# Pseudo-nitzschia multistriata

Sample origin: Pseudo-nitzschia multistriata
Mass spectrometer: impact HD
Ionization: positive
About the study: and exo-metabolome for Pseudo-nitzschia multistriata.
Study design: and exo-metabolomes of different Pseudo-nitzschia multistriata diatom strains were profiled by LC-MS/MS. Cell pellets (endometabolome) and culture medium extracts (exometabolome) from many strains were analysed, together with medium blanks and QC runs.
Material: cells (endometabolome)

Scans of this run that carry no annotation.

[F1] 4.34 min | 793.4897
793.490:100 544.292:3 543.292:10 493.265:1 492.261:7 491.257:23 469.279:1 307.215:2 243.067:1 215.157:1 184.050:5 135.089:1 93.035:1 81.033:1

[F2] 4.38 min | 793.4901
793.489:100 791.498:4 739.439:12 615.435:19 593.457:4 544.291:5 543.287:13 493.265:5 492.260:7 491.258:31 489.238:4 194.979:7 184.050:15 146.955:7

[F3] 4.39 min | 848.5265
848.526:39 791.457:4 790.455:17 789.452:38 667.461:12 666.458:47 665.456:100 644.475:3 643.475:8 487.219:7 359.249:6 164.967:4 146.954:40 86.059:4

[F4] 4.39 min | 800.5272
800.526:8 798.509:36 740.435:13 739.433:32 617.448:8 616.442:36 615.437:64 594.463:7 593.453:14 185.051:6 184.050:100 164.967:7 146.954:58 86.059:9

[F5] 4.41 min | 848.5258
848.525:41 791.458:9 790.452:16 789.453:50 667.462:21 666.461:56 665.455:100 644.474:7 643.470:12 487.219:5 184.051:6 164.967:5 146.955:41 86.059:10

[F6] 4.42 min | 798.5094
798.510:40 795.498:7 740.440:14 739.433:41 617.445:6 616.440:32 615.439:100 594.461:7 593.455:20 437.198:7 184.050:39 164.967:8 146.954:72 86.059:8

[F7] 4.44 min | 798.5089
798.507:42 796.514:8 795.505:13 740.436:15 739.431:38 617.444:10 616.444:41 615.438:100 594.460:9 593.456:21 437.199:7 309.230:7 184.050:44 146.954:62

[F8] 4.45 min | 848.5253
848.524:29 845.521:6 790.455:19 789.454:25 667.464:12 666.460:41 665.456:100 643.473:10 488.220:4 359.251:6 184.052:4 164.966:9 146.954:49 86.059:5

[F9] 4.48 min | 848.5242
848.520:37 791.453:12 790.457:8 789.453:29 667.465:11 666.461:56 665.456:100 643.482:11 487.220:7 360.251:7 184.051:12 146.954:42 131.056:7 119.053:9

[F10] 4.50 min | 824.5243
824.527:36 822.603:9 821.599:17 766.450:15 765.453:31 643.460:10 642.457:37 641.455:79 620.474:5 619.471:12 335.247:5 184.050:100 164.966:5 146.954:52

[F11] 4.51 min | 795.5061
795.507:100 793.489:3 740.442:3 739.436:8 616.445:8 615.437:19 544.298:2 543.288:9 494.278:5 493.274:17 491.258:5 309.234:3 184.048:11 146.954:7

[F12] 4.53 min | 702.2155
429.081:18 371.092:22 361.016:10 360.017:14 359.019:52 357.058:16 356.061:33 355.060:100 300.049:15 299.048:52 284.995:30 225.025:15 223.044:42 167.031:12

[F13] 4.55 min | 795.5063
795.506:100 739.437:5 616.450:3 615.436:10 593.454:2 544.287:4 543.292:7 495.277:2 494.277:5 493.274:23 309.230:4 184.050:6 146.954:5 86.061:2

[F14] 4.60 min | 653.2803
653.278:100 650.344:3 639.236:4 607.285:9 606.285:19 594.257:14 593.256:24 579.247:3 563.216:4 552.216:6 551.208:12 548.281:4 547.269:5 546.268:4

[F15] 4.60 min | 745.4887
745.487:100 689.416:5 566.421:4 565.420:19 549.487:4 544.436:4 543.440:6 495.289:16 492.259:6 491.259:28 311.245:5 194.980:13 184.051:13 146.954:10

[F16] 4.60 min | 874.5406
874.545:32 817.480:5 816.472:19 815.468:41 693.481:9 692.473:45 691.472:100 670.487:7 669.488:12 487.220:3 385.268:5 164.966:6 146.954:32 86.059:6

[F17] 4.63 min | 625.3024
625.302:100 622.029:18 593.276:13 579.255:13 578.252:36 553.270:6 552.266:28 551.263:79 518.228:7 492.208:8 491.205:23 490.234:8 475.207:8 463.209:13

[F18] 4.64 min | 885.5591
885.562:100 724.502:1 723.496:2 659.367:1 658.354:6 657.352:7 632.321:1 631.332:5 609.270:1 469.267:1 365.097:1 347.091:1 311.243:2 285.243:1

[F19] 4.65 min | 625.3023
625.302:52 623.034:24 622.029:100 593.278:8 579.255:9 578.252:22 552.268:16 551.264:49 540.005:18 519.236:6 492.207:7 491.202:15 490.229:7 463.208:10

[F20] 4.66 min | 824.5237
824.527:12 766.459:5 765.452:14 643.470:3 642.455:12 641.454:29 619.468:7 335.245:2 185.053:6 184.050:100 166.072:2 146.954:25 124.970:5 86.059:4

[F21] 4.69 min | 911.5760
911.574:100 909.660:1 909.548:1 750.530:2 749.507:2 658.354:5 657.343:13 630.236:2 405.139:2 347.083:2 312.249:2 311.248:3

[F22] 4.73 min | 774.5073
774.511:11 772.510:20 771.503:24 716.432:9 715.435:18 592.441:12 591.437:38 569.458:10 469.271:5 461.199:4 185.053:5 184.051:100 146.954:31 86.059:7

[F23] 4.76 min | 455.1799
455.178:100 152.930:5 123.048:5 123.009:10 122.067:5

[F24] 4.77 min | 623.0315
623.030:88 558.017:32 541.003:16 540.004:100 477.983:43 475.990:36 455.983:18 416.962:8 415.970:15 413.970:13 393.960:24 351.950:8 336.314:8 311.933:8

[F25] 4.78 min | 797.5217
797.521:100 635.471:2 616.448:2 615.441:5 544.298:3 543.287:7 496.292:10 495.287:18 473.309:2 312.248:3 311.242:4 184.050:62 146.953:3 124.967:2

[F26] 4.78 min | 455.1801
455.178:100 371.150:4 364.353:4 251.107:4 235.113:4 221.096:5 152.935:6 137.037:3

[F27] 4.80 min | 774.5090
774.512:11 716.437:7 715.435:19 593.447:4 592.442:13 591.492:4 591.437:23 569.455:12 185.049:5 184.050:100 164.966:4 146.954:23 124.970:3 86.059:6

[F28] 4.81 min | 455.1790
455.180:100 267.107:3 193.066:4 173.056:4 124.057:6 123.012:4

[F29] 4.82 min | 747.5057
747.505:31 565.420:6 519.291:2 495.287:3 493.278:5 194.977:3 185.055:2 184.050:100 146.955:2 124.969:2 86.059:4

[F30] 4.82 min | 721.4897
721.489:100 663.460:10 608.397:7 607.387:27 552.327:9 551.326:36 550.494:6 549.486:15 547.483:7 495.261:36 494.281:8 493.267:20 469.268:20 184.051:46

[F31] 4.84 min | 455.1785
455.180:100 453.327:4 251.104:6 235.111:7 195.081:7 183.038:5 152.933:8

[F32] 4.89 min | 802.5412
802.536:10 800.525:50 742.454:18 741.447:40 619.467:6 618.459:37 617.454:77 596.476:10 595.474:16 311.246:7 185.051:5 184.050:100 164.965:6 146.954:65

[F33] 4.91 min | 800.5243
800.527:63 742.453:26 741.451:64 619.459:15 618.459:52 617.454:100 596.472:12 595.470:25 593.277:8 439.217:9 311.245:9 184.051:83 146.954:91 86.059:14

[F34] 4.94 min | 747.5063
747.507:63 745.406:4 689.414:7 565.422:7 497.305:8 492.263:3 491.266:11 441.217:3 385.167:3 346.957:4 194.983:5 184.050:100 146.953:3 86.058:3

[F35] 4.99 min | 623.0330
623.030:89 558.016:25 541.009:13 540.003:100 477.982:26 475.988:22 455.977:15 415.963:12 413.972:16 393.964:21 373.955:7 294.926:7 269.922:9 123.011:6

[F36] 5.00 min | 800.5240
800.526:51 743.454:7 742.455:19 741.449:54 619.464:9 618.459:42 617.454:100 596.479:10 595.471:20 311.245:11 184.050:54 164.967:7 146.954:67 86.059:10

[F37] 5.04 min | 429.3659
429.367:9 233.135:6 205.100:19 191.083:13 177.069:16 175.090:11 166.070:13 165.065:100 163.088:12 163.047:6 149.069:7 135.087:6 135.051:9 95.050:6

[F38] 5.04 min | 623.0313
623.030:94 558.015:34 541.009:10 540.004:100 478.984:8 477.986:39 475.990:31 455.987:8 415.972:13 413.971:9 393.959:20 354.937:9 289.933:11 125.962:10

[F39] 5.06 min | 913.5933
913.593:100 751.561:2 659.365:6 658.352:3 657.349:9 609.272:2 591.259:2 313.261:4 311.247:3 277.100:2

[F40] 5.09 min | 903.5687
903.569:82 901.512:22 900.508:53 899.503:15 885.564:26 626.270:47 625.266:100 607.255:21 581.273:19 566.247:20 565.242:47 538.254:51 537.244:19 503.241:16

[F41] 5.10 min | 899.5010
899.503:100 886.563:7 885.555:12 626.269:17 625.267:51 607.256:14 593.275:8 581.276:9 566.250:8 565.242:16 538.257:21 537.247:15 521.255:6 503.240:8

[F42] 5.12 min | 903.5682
903.573:73 901.509:19 900.501:61 885.559:22 626.273:38 625.265:100 608.256:16 607.252:19 566.243:21 565.243:48 539.260:16 538.251:35 537.245:20 503.242:15

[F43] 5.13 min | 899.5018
899.503:100 897.507:7 886.559:7 885.560:24 626.268:21 625.266:67 607.252:14 581.278:9 566.249:9 565.245:24 538.255:33 537.246:15 521.252:9 503.238:10

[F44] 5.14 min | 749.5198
749.521:100 567.438:2 497.299:1 496.292:6 495.289:28 473.310:1 311.246:3 237.204:1 203.032:1 184.051:8 146.954:2 127.011:1 91.004:1 84.992:1

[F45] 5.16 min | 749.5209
749.519:100 692.438:1 691.433:2 567.436:3 545.449:1 497.302:1 496.294:6 495.289:38 312.249:2 311.245:5 237.204:1 185.022:1 184.050:16 146.953:3

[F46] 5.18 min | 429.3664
429.367:10 219.117:9 206.110:6 205.103:13 191.084:22 187.086:6 178.071:7 177.067:21 175.087:6 166.069:13 165.066:100 163.087:24 149.069:13 135.049:7

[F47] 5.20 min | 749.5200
749.522:100 692.441:4 691.439:9 568.434:5 567.438:13 545.457:7 498.313:4 497.301:8 493.274:10 439.213:3 309.234:3 184.049:25 146.954:22 124.969:4

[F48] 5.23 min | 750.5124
750.509:48 733.438:5 692.430:10 691.436:26 569.439:7 568.435:18 567.434:52 546.451:6 545.457:22 493.277:8 184.049:100 146.954:51 124.969:7 88.077:5

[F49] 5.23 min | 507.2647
507.265:4 505.336:9 505.243:8 429.303:4 314.266:11 313.261:47 311.246:10 269.022:7 251.018:4 194.980:100 176.967:15

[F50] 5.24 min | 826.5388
826.542:39 768.468:11 767.467:47 645.478:9 644.473:54 643.471:100 622.488:7 621.490:18 465.227:6 337.262:7 184.050:25 166.074:7 164.966:7 146.954:72

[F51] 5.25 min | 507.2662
507.264:17 505.322:11 505.252:17 314.262:12 313.262:53 311.243:12 293.126:7 269.023:7 194.981:100 176.970:7 164.053:7 123.011:7 103.040:9 85.065:9

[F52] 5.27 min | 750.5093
692.439:9 691.436:36 568.434:27 567.435:56 546.453:16 545.455:37 498.310:9 497.305:15 494.270:7 493.267:24 437.198:9 184.050:100 146.955:71 86.058:11

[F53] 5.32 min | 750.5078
750.507:44 693.434:7 692.437:22 691.432:58 568.441:16 567.435:82 546.459:9 545.449:31 437.195:12 185.056:9 184.051:98 164.969:14 146.955:100 124.965:6

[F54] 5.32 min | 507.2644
507.266:26 505.321:7 505.257:8 314.265:13 313.262:50 311.246:14 269.025:12 263.181:5 209.062:6 194.981:100 193.062:7 176.967:21 123.013:8

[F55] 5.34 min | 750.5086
750.506:51 693.446:9 692.440:20 691.430:68 568.442:39 567.438:77 546.462:21 545.451:32 437.206:11 194.985:6 184.049:52 149.105:7 146.955:100 86.059:12

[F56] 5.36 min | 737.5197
737.521:100 549.491:4 547.480:3 497.291:3 496.287:6 495.286:21 484.293:3 484.260:2 483.284:13 311.243:3 198.953:8 194.979:16 192.967:3 184.048:6

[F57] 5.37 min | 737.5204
737.518:100 596.481:4 549.485:9 547.471:8 496.298:5 495.288:21 483.284:5 255.103:4 198.951:5 194.981:18 184.050:11 133.072:5 127.006:4 121.066:4

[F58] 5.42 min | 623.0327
623.032:100 621.418:9 558.010:38 541.013:10 540.003:97 477.978:23 475.988:35 455.983:21 415.966:14 413.967:9 393.961:38 353.944:10 351.957:11 333.933:10

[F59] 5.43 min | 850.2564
445.115:13 429.083:20 371.093:41 360.019:14 359.018:43 357.060:29 356.061:38 355.060:100 300.049:13 299.050:42 284.997:24 225.026:10 223.044:25 167.030:14

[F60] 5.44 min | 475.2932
473.340:9 473.226:6 417.293:5 364.160:7 363.162:61 308.105:7 307.096:96 253.036:8 252.034:10 251.030:100 181.065:6 174.993:5 147.089:8

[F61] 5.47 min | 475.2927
473.388:5 473.341:11 419.232:9 365.166:5 364.165:13 363.161:48 308.101:8 307.097:91 269.041:7 252.033:19 251.030:100 197.061:4 123.012:5

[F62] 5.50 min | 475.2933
473.339:8 473.250:3 419.229:3 417.289:2 365.172:3 364.167:18 363.160:49 309.105:3 308.100:7 307.098:79 252.033:10 251.029:100 223.070:3 123.009:3

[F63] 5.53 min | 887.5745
887.575:16 869.557:8 610.273:14 609.271:46 608.261:13 593.267:9 592.260:27 591.259:100 560.235:5 559.233:13 549.249:9 548.241:4 532.244:5 531.235:10

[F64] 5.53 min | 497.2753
497.275:100 442.216:11 441.213:31 335.149:6 311.096:5 123.010:5

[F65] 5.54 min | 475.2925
473.396:5 473.196:4 417.299:4 364.166:15 363.160:67 325.109:4 308.099:14 307.096:93 255.107:4 253.042:5 252.032:19 251.030:100 174.989:6 137.027:4

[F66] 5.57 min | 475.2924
473.339:8 419.217:4 364.163:19 363.163:59 308.101:10 307.097:100 252.033:7 251.106:5 251.029:71 137.026:7

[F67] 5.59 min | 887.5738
887.573:15 870.565:4 869.564:9 610.274:16 609.270:49 608.262:16 593.267:8 592.263:41 591.259:100 559.233:10 550.252:5 549.248:8 532.240:5 531.237:15

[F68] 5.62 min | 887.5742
887.574:17 870.567:4 869.565:7 610.273:18 609.270:49 608.263:16 593.265:7 592.263:39 591.259:100 560.236:4 559.235:11 549.248:11 532.240:4 531.236:12

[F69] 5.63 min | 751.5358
751.536:100 691.432:3 568.444:2 567.436:7 546.460:1 545.449:2 498.307:4 497.306:11 496.293:4 495.290:16 473.309:1 313.261:2 184.050:24 146.955:6

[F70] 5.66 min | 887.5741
887.573:15 870.565:5 869.564:8 610.274:18 609.270:50 608.265:17 593.267:8 592.263:41 591.260:100 559.233:12 550.252:4 549.247:10 532.240:6 531.236:14

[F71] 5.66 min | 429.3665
429.365:9 233.135:5 219.119:7 205.102:17 203.085:4 191.084:18 177.067:17 175.087:9 166.069:8 165.066:100 163.086:17 149.069:12 137.068:6 135.051:4

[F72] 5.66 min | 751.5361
751.537:100 749.440:3 691.433:9 568.437:5 567.439:15 545.449:6 498.303:3 497.303:13 496.286:4 495.292:19 185.054:2 184.050:85 146.954:13 86.060:5

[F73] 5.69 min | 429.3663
429.366:17 219.118:8 205.100:22 203.122:5 191.080:31 181.060:7 177.067:29 175.089:11 166.069:10 165.066:100 163.087:15 149.068:21 137.069:11 135.051:8

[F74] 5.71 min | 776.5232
776.529:18 719.446:4 718.455:9 717.450:19 595.467:3 594.455:10 593.450:24 572.464:4 571.474:11 186.055:3 184.049:100 164.968:3 146.954:27 137.025:2

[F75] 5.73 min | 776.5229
776.524:23 718.460:13 717.453:27 594.458:18 593.452:43 572.471:7 571.470:18 399.188:5 187.124:5 185.053:7 184.050:100 164.964:7 146.953:42 86.059:8

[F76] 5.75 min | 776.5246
776.521:39 719.464:8 718.458:11 717.448:28 595.456:5 594.460:22 593.456:47 571.471:12 463.215:6 237.209:6 184.050:100 164.969:6 146.954:31 86.059:7

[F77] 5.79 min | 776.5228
776.522:39 718.458:12 717.453:30 594.452:18 593.451:37 572.485:4 571.465:8 403.187:4 195.076:4 185.055:5 184.050:100 164.965:4 146.953:47 95.050:5

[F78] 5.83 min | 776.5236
776.522:27 718.462:10 717.451:29 594.459:15 593.452:44 572.472:11 571.470:12 185.052:7 184.050:100 146.955:29 121.070:4 118.092:3 86.059:5

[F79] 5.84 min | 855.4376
855.434:8 853.478:4 631.423:12 630.420:40 629.417:100 400.243:5 399.241:13 381.234:4 345.196:5 327.175:4 325.204:5 305.199:4 230.973:5 184.050:6

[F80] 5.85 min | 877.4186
877.419:100 631.242:3 630.246:5 629.241:11 593.269:3 576.187:11 575.187:22 347.189:2 329.014:3 293.133:3 270.970:3 217.079:3 123.047:2

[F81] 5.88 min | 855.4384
855.432:6 853.480:3 632.428:5 631.426:10 630.420:57 629.418:100 625.267:5 399.245:14 345.193:9 327.182:4 325.206:6 305.200:3 271.148:3 184.050:3

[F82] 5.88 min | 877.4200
877.420:100 630.242:4 629.236:14 576.191:9 575.187:22 329.017:5 270.960:2

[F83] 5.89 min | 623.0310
623.031:75 621.421:8 558.015:32 541.007:10 540.001:100 477.983:37 475.985:15 457.974:9 455.981:12 415.968:17 413.981:8 393.960:22 331.943:15 289.928:7

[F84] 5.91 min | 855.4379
855.439:14 853.472:3 631.424:9 630.421:43 629.418:100 625.271:4 571.216:3 399.244:16 345.193:6 327.179:4 248.988:3 230.973:3 184.049:4 148.994:3

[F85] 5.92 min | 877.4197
877.418:100 875.563:3 629.236:9 576.185:5 575.181:25 473.238:3 270.976:3 237.091:2 217.090:4

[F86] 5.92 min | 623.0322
623.032:100 558.013:22 541.002:18 540.003:93 477.988:34 475.983:19 455.983:23 415.967:12 414.967:7 413.968:11 393.961:15 353.949:6 331.942:11 289.923:8

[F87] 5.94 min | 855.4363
855.435:10 853.420:8 631.426:10 630.421:48 629.418:100 626.274:3 625.258:3 571.210:3 400.250:4 399.244:16 345.192:9 326.209:3 325.202:5 305.196:4

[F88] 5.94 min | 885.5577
885.559:50 869.559:10 868.551:30 867.548:47 609.271:3 595.280:9 594.276:32 593.275:100 592.266:40 591.257:6 561.241:3 535.249:4 534.256:16 533.253:53

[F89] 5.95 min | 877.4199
877.419:100 875.402:4 630.236:5 629.239:15 576.184:9 575.187:35 347.188:5 295.137:4

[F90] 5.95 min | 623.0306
623.033:100 558.013:27 541.007:12 540.002:78 477.983:28 475.989:22 455.986:16 415.980:8 414.953:7 413.987:9 395.961:7 393.963:24 353.933:7 351.950:15

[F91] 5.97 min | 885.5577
885.556:73 870.580:5 869.553:10 868.541:20 867.553:36 595.283:7 594.276:47 593.275:100 592.268:46 591.270:6 561.243:7 535.263:4 534.249:19 533.253:59
